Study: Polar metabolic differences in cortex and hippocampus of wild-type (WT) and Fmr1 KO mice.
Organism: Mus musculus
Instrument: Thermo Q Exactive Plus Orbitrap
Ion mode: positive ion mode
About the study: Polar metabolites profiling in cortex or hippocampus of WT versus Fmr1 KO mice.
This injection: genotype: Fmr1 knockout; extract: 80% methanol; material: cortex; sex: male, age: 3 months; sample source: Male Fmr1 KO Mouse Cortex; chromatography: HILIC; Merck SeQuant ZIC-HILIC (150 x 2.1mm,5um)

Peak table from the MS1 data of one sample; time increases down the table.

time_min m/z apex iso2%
2.24 154.086 6.8e4 -
2.24 118.082 6.5e4 -
2.24 369.351 6.3e4 -
2.26 119.086 5.2e5 -
2.26 221.075 7.2e4 -
2.26 145.032 7.0e4 -
2.26 924.798 6.3e4 -
2.26 174.076 4.7e4 -
2.28 170.117 1.0e5 -
2.28 202.053 7.5e4 -
2.28 85.051 5.4e4 -
2.28 140.107 4.4e4 -
2.28 125.096 3.4e4 -
2.31 163.075 5.5e4 -
2.31 209.069 5.3e4 -
2.31 212.080 4.7e4 -
2.33 119.086 4.6e5 -
2.33 190.107 3.6e5 -
2.33 850.784 7.8e4 -
2.33 876.799 5.8e4 -
2.33 215.094 5.3e4 -
2.33 900.798 5.2e4 -
2.33 217.107 5.1e4 -
2.33 118.083 4.8e4 -
2.33 776.554 4.1e4 -
2.33 603.533 3.6e4 -
2.33 147.076 3.3e4 -
2.36 156.102 8.6e4 -
2.36 878.815 8.5e4 -
2.36 101.116 5.1e4 -
2.36 824.767 4.8e4 -
2.38 105.074 8.0e4 -
2.38 158.083 5.5e4 -
2.38 184.169 4.1e4 -
2.38 314.268 3.5e4 -
2.41 118.123 4.9e4 -
2.41 658.239 3.9e4 -
2.41 137.025 3.8e4 -
2.41 280.263 3.7e4 -
2.41 905.832 3.2e4 -
2.43 95.050 4.1e4 -
2.43 136.084 3.7e4 -
2.45 83.061 4.3e5 -
2.45 144.927 9.1e4 -
2.45 139.050 6.9e4 -
2.45 118.091 6.0e4 -
2.45 148.133 4.1e4 -
2.45 906.843 4.0e4 -
2.45 270.315 3.3e4 -
2.48 224.914 1.9e5 -
2.48 74.072 1.9e5 -
2.48 153.139 7.4e4 -
2.48 142.123 7.3e4 -
2.48 101.108 7.1e4 -
2.48 145.133 6.3e4 -
2.48 150.077 5.9e4 -
2.48 208.133 4.5e4 -
2.48 204.051 4.0e4 -
2.48 189.122 3.7e4 -
2.48 146.063 3.5e4 -
2.48 106.065 3.5e4 -
2.48 255.232 3.3e4 -
2.48 663.574 3.1e4 -
2.48 125.082 2.8e4 -
2.48 133.032 2.8e4 -
2.50 88.022 3.9e5 -
2.50 243.185 2.0e5 -
2.50 159.157 9.1e4 -
2.50 158.082 7.6e4 -
2.50 229.170 7.2e4 -
2.50 176.020 5.8e4 -
2.50 241.180 5.7e4 -
2.50 245.165 5.2e4 -
2.50 122.097 4.5e4 -
2.50 167.154 4.0e4 -
2.50 201.123 3.3e4 -
2.53 151.096 2.9e5 -
2.53 284.961 9.5e4 -
2.53 202.107 7.5e4 -
2.53 206.048 5.9e4 -
2.53 284.295 5.8e4 -
2.53 852.798 5.6e4 -
2.53 222.112 5.0e4 -
2.53 137.060 5.0e4 -
2.53 234.185 4.8e4 -
2.53 264.268 3.9e4 -
2.53 225.196 3.9e4 -
2.53 168.102 3.7e4 -
2.53 218.211 3.6e4 -
2.53 134.060 3.5e4 -
2.55 237.196 9.7e4 -
2.55 255.065 9.4e4 -
2.55 168.138 3.8e4 -
2.55 156.050 3.6e4 -
2.55 124.112 3.5e4 -
2.55 181.122 3.2e4 -
2.58 119.086 4.6e5 -
2.58 192.069 1.8e5 -
2.58 316.284 7.0e4 -
2.58 169.097 5.8e4 -
2.58 187.096 4.9e4 -
2.58 194.154 3.6e4 -
2.58 261.090 3.2e4 -
2.60 168.069 3.2e5 -
2.60 236.027 1.5e5 -
2.60 134.081 1.5e5 -
2.60 191.085 1.3e5 -
2.60 158.083 1.2e5 -
2.60 133.076 9.5e4 -
2.60 129.048 9.4e4 -
2.60 393.297 8.2e4 -
2.60 411.094 7.6e4 -
2.60 212.087 6.9e4 -
2.60 327.073 5.6e4 -
2.60 130.065 5.2e4 -
2.60 187.107 4.8e4 -
2.60 251.200 4.4e4 -
2.60 244.189 4.1e4 -
2.62 86.061 5.0e5 -
2.62 175.131 6.0e4 -
2.62 151.087 4.9e4 -
2.62 202.122 4.7e4 -
2.65 122.081 3.0e5 -
2.65 299.100 1.1e5 -
2.65 125.082 3.5e4 -
2.65 271.226 3.2e4 -
2.67 206.139 3.4e5 -
2.67 298.347 1.0e5 -
2.67 140.011 7.4e4 -
2.67 663.452 5.1e4 -
2.70 152.107 5.9e4 -
2.70 118.069 5.8e4 -
2.70 229.235 5.2e4 -
2.70 136.112 4.8e4 -
2.70 166.123 4.7e4 -
2.70 278.248 4.1e4 -
2.70 126.055 3.9e4 -
2.70 277.095 3.8e4 -
2.70 325.143 3.5e4 -
2.72 224.914 3.7e5 -
2.72 105.954 3.6e5 -
2.72 226.912 3.5e5 -
2.72 274.097 2.8e5 -
2.72 90.092 2.6e5 -
2.72 278.038 2.5e5 -
2.72 280.036 1.1e5 -
2.72 130.050 8.3e4 -
2.72 146.081 7.6e4 -
2.72 191.164 7.5e4 -
2.72 382.041 7.1e4 -
2.72 157.134 6.5e4 -
2.72 152.057 6.3e4 -
2.72 233.059 5.2e4 -
2.72 339.264 4.6e4 -
2.72 300.092 4.5e4 -
2.72 167.082 4.2e4 -
2.72 115.063 4.2e4 -
2.72 93.070 3.8e4 -
2.72 292.103 3.7e4 -
2.72 383.330 3.3e4 -
2.72 137.065 3.1e4 -
2.72 210.028 3.1e4 -
2.72 93.041 2.9e4 -
2.75 128.071 9.7e4 -
2.75 223.096 4.6e4 -
2.75 174.058 4.2e4 -
2.75 176.093 4.1e4 -
2.77 127.050 5.3e5 -
2.77 174.022 1.3e5 -
2.77 86.006 6.5e4 -
2.77 129.066 4.9e4 -
2.77 199.108 4.9e4 -
2.77 139.087 4.4e4 -
2.77 99.044 2.9e4 -
2.79 156.077 5.3e4 -
2.79 344.181 5.2e4 -
2.82 123.012 1.7e5 -
2.82 116.053 9.6e4 -
2.82 131.082 6.0e4 -
2.82 221.017 5.8e4 -
2.82 272.185 4.1e4 -
2.84 92.037 4.9e5 -
2.84 150.058 1.0e5 -
2.84 178.035 7.3e4 -
2.84 199.169 6.5e4 -
2.84 76.076 6.1e4 -
2.84 257.149 6.1e4 -
2.84 229.064 3.6e4 -
2.87 114.128 5.6e5 -
2.87 172.112 5.4e5 -
2.87 74.072 4.9e5 -
2.87 130.086 4.4e5 -
2.87 183.186 3.2e5 -
2.87 97.076 3.2e5 -
2.87 73.077 3.1e5 -
2.87 131.064 2.6e5 -
2.87 435.167 2.5e5 -
2.87 198.128 2.3e5 -
2.87 200.143 2.0e5 -
2.87 182.190 1.9e5 -
2.87 183.095 1.7e5 -
2.87 99.092 1.6e5 -
2.87 437.165 1.5e5 -
2.87 87.092 1.5e5 -
2.87 98.072 1.4e5 -
2.87 444.404 1.3e5 -
2.87 141.139 1.3e5 -
2.87 116.107 1.1e5 -
2.87 423.130 1.0e5 -
2.87 113.071 1.0e5 -
2.87 129.139 8.0e4 -
2.87 108.081 7.9e4 -
2.87 209.107 6.8e4 -
2.87 244.189 5.4e4 -
2.87 219.174 4.8e4 -
2.89 168.069 2.6e5 -
2.89 137.107 2.3e5 -
2.89 94.066 2.1e5 -
2.89 169.133 1.0e5 -
2.89 159.075 9.0e4 -
2.89 120.102 8.8e4 -
2.89 124.075 8.7e4 -
2.91 111.056 1.0e5 -
2.91 203.139 6.8e4 -
2.91 324.217 5.5e4 -
2.91 302.196 5.0e4 -
2.94 79.042 2.1e5 -
2.94 105.045 2.0e5 -
2.94 188.129 8.1e4 -
2.96 123.067 3.8e5 -
2.96 156.042 3.0e5 -
2.96 78.034 2.7e5 -
2.96 109.076 1.4e5 -
2.96 164.082 1.2e5 -
2.96 110.072 1.1e5 -
2.96 290.074 1.1e5 -
2.96 232.169 8.2e4 -
2.96 253.216 7.0e4 -
2.99 154.050 1.1e5 -
2.99 286.237 5.5e4 -
3.01 79.022 2.2e5 -
3.01 127.087 1.1e5 -
3.01 340.393 8.1e4 -
3.01 144.102 7.9e4 -
3.03 417.376 1.2e5 -
3.03 112.076 9.1e4 -
3.03 373.321 8.2e4 -
3.03 99.056 5.7e4 -
3.06 78.034 2.8e5 -
3.08 79.042 2.8e5 -
3.08 284.331 2.2e5 -
3.08 271.143 1.3e5 -
3.08 261.121 1.1e5 -
3.08 122.048 1.0e5 -
3.08 286.958 9.9e4 -
3.08 265.079 8.8e4 -
3.08 106.029 8.0e4 -
3.11 123.012 4.1e5 -
3.11 128.071 1.2e5 -
3.11 287.061 8.2e4 -
3.11 735.571 7.3e4 -
3.15 123.040 5.9e5 -
3.15 119.086 4.6e5 -
3.15 136.039 3.8e5 -
3.15 224.914 1.1e5 -
3.15 193.095 1.1e5 -
3.15 252.048 4.0e4 -
3.18 278.038 2.9e5 -
3.18 435.166 2.2e5 -
3.18 241.179 8.6e4 -
3.18 308.091 7.9e4 -
3.18 140.011 7.7e4 -
3.18 530.529 6.0e4 -
3.20 279.093 5.5e5 -
3.20 103.956 4.1e5 -
3.20 72.081 3.1e5 -
3.20 168.069 3.0e5 -
3.20 144.065 2.9e5 -
3.20 409.271 2.1e5 -
3.20 159.157 9.2e4 -
3.20 170.117 8.3e4 -
3.20 186.222 8.1e4 -
3.20 198.055 8.0e4 -
3.20 198.112 6.9e4 -
3.20 172.146 5.5e4 -
3.20 97.065 5.2e4 -
3.23 183.186 2.9e5 -
3.23 243.185 2.2e5 -
3.23 172.097 1.6e5 -
3.23 120.066 1.6e5 -
3.23 131.064 1.1e5 -
3.23 101.108 9.6e4 -
3.23 81.070 6.7e4 -
3.23 107.086 6.5e4 -
3.23 229.235 6.1e4 -
3.23 209.107 5.3e4 -
3.25 236.027 1.4e5 -
3.25 192.138 1.4e5 -
3.25 198.128 1.3e5 -
3.25 191.085 1.1e5 -
3.25 352.182 7.2e4 -
3.25 209.068 5.8e4 -
3.25 108.081 5.6e4 -
3.27 193.108 2.0e5 -
3.27 316.284 8.7e4 -
3.27 199.108 7.4e4 -
3.27 146.081 6.9e4 -
3.27 156.077 4.7e4 -
3.27 256.300 3.5e4 -
3.30 148.043 3.8e5 -
3.30 165.077 6.8e4 -
3.30 411.169 6.2e4 -
3.30 272.185 5.6e4 -
3.30 180.102 5.6e4 -
3.30 247.108 3.6e4 -
3.30 206.154 3.4e4 -
3.32 116.071 5.9e5 -
3.32 72.081 2.9e5 -
3.32 115.050 7.7e4 -
3.32 246.097 4.8e4 -
3.32 762.596 4.2e4 -
3.32 285.334 4.2e4 -
3.32 229.064 3.7e4 -
3.32 286.176 3.3e4 -
3.32 136.084 3.3e4 -
3.32 222.149 2.8e4 -
3.32 195.088 2.7e4 -
3.35 161.092 1.7e5 -
3.35 206.067 6.4e4 -
3.35 109.065 2.9e4 -
3.35 325.143 2.7e4 -
3.37 244.154 8.0e4 -
3.37 212.084 7.0e4 -
3.37 339.264 5.6e4 -
3.37 149.096 3.2e4 -
3.39 176.037 3.2e5 -
3.39 147.076 2.2e5 -
3.39 286.237 7.7e4 -
3.39 175.131 5.7e4 -
3.39 257.149 4.9e4 -
3.39 277.094 3.4e4 -
3.39 213.185 3.1e4 -
3.39 878.814 2.9e4 -
3.39 178.130 2.8e4 -
3.42 252.109 1.6e5 -
3.42 235.080 5.8e4 -
3.42 211.200 4.2e4 -
3.42 123.117 3.7e4 -
3.42 251.054 3.5e4 -
3.42 146.009 3.1e4 -
3.44 149.082 4.8e4 -
3.44 312.362 3.8e4 -
3.44 151.075 3.0e4 -
3.44 221.074 2.8e4 -
3.44 358.233 2.6e4 -
3.47 147.065 8.1e4 -
3.47 199.169 5.8e4 -
3.47 420.331 4.1e4 -
3.47 137.025 3.0e4 -
3.49 224.914 1.9e5 -
3.49 226.912 1.5e5 -
3.49 369.151 5.4e4 -
3.49 118.083 3.6e4 -
3.49 129.070 3.5e4 -
3.49 82.014 3.3e4 -
3.49 180.088 3.2e4 -
3.52 663.452 5.0e4 -
3.52 87.056 4.2e4 -
3.52 255.232 3.7e4 -
3.52 204.087 3.5e4 -
3.52 260.160 3.4e4 -
3.52 262.143 3.1e4 -
3.52 229.235 2.9e4 -
3.52 291.252 2.6e4 -
3.54 105.954 3.2e5 -
3.54 234.133 1.9e5 -
3.54 236.028 1.3e5 -
3.54 280.036 1.0e5 -
3.54 423.130 8.6e4 -
3.54 140.082 8.2e4 -
3.54 98.060 5.5e4 -
3.54 117.074 4.1e4 -
3.54 129.066 3.8e4 -
3.54 155.118 3.4e4 -
3.54 133.061 3.1e4 -
3.54 298.273 2.8e4 -
3.56 134.081 1.0e5 -
3.56 233.151 6.0e4 -
3.56 153.091 3.8e4 -
3.56 172.076 3.7e4 -
3.56 245.165 3.4e4 -
3.59 382.041 5.9e4 -
3.59 154.123 5.5e4 -
3.59 149.060 5.4e4 -
3.59 226.180 3.9e4 -
3.59 125.082 3.2e4 -
3.61 325.143 3.7e4 -
3.61 209.154 3.4e4 -
3.61 134.060 2.7e4 -
3.64 119.086 4.6e5 -
